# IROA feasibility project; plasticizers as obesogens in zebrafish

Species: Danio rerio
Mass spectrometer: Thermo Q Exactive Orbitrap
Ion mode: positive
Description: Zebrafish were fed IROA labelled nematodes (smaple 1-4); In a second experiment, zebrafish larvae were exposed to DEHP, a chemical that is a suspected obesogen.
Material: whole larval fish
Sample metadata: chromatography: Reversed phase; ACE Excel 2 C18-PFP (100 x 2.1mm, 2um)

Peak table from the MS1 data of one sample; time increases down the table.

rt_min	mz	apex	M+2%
15.23	221.153	1.2e5	-
15.23	357.300	6.9e4	-
15.26	429.261	1.9e5	5
15.26	149.023	1.7e5	-
15.26	424.307	4.6e4	-
15.26	407.278	3.5e5	5
15.26	81.521	4.4e4	-
15.27	84.058	4.6e4	-
15.29	90.526	1.1e5	-
15.29	85.076	7.5e4	-
15.30	88.076	1.1e5	-
15.31	90.977	9.8e4	-
15.32	283.262	4.3e4	-
15.32	88.076	1.0e5	-
15.32	97.076	5.7e4	-
15.35	85.076	6.6e4	-
15.35	394.354	5.5e4	-
15.36	338.342	5.6e4	-
15.37	97.076	5.6e4	-
15.39	88.076	1.1e5	-
15.39	90.977	1.0e5	-
15.39	85.076	6.6e4	-
15.39	90.526	1.1e5	-
15.39	393.200	5.2e4	-
15.41	84.058	4.4e4	-
15.42	119.086	2.6e5	-
15.44	217.159	4.2e4	-
15.44	221.153	1.9e5	-
15.45	350.325	6.4e4	45
15.45	85.076	8.0e4	-
15.46	228.232	4.6e4	-
15.48	331.339	1.4e5	-
15.49	149.023	1.3e5	-
15.49	279.158	1.2e5	-
15.50	407.278	6.9e4	-
15.50	429.261	6.2e4	-
15.50	251.047	7.3e4	-
15.52	88.076	1.1e5	-
15.54	84.058	4.5e4	-
15.55	88.076	1.0e5	-
15.55	85.076	6.7e4	-
15.57	84.058	4.9e4	-
15.58	135.080	7.8e4	-
15.58	85.076	9.5e4	-
15.58	97.076	7.8e4	-
15.59	90.976	1.1e5	-
15.59	371.315	4.3e4	-
15.59	807.573	2.0e5	-
15.59	286.309	4.8e4	-
15.62	311.294	1.1e5	-
15.62	85.076	7.5e4	-
15.63	88.076	1.1e5	-
15.65	924.269	5.0e4	-
15.65	84.058	4.5e4	-
15.67	85.076	1.0e5	-
15.67	149.044	4.2e4	-
15.68	559.132	2.9e5	33
15.68	223.063	1.7e5	-
15.68	519.139	1.4e5	37
15.68	331.190	9.8e4	-
15.68	537.148	7.5e4	41
15.68	190.071	6.7e4	-
15.68	167.055	4.8e4	-
15.70	80.948	7.5e4	-
15.72	85.076	1.2e5	-
15.72	84.058	5.1e4	-
15.74	925.269	4.9e4	-
15.74	71.085	1.0e5	-
15.74	235.205	6.4e4	-
15.74	85.101	4.5e4	-
15.75	85.076	6.5e4	-
15.75	81.520	4.1e4	-
15.75	256.299	1.7e5	-
15.75	243.390	5.5e4	-
15.76	219.175	9.1e4	-
15.76	411.211	4.3e4	-
15.77	85.101	6.2e4	-
15.77	85.076	3.2e5	-
15.77	81.045	2.5e5	-
15.77	99.055	1.8e5	-
15.77	243.382	5.8e4	-
15.77	453.242	8.8e4	-
15.78	71.085	1.7e5	-
15.78	304.297	1.2e5	-
15.78	393.200	8.6e4	-
15.78	433.988	4.1e4	-
15.78	90.526	1.2e5	-
15.78	81.521	4.8e4	-
15.78	83.040	4.8e4	-
15.79	71.061	6.6e4	-
15.79	85.101	6.3e4	-
15.80	74.060	1.8e5	-
15.80	437.231	1.5e5	-
15.80	88.076	1.3e5	-
15.80	74.096	5.4e4	-
15.80	83.081	4.9e4	-
15.80	241.891	4.2e4	-
15.80	84.081	4.3e4	-
15.80	84.058	6.9e4	-
15.80	756.552	4.2e4	-
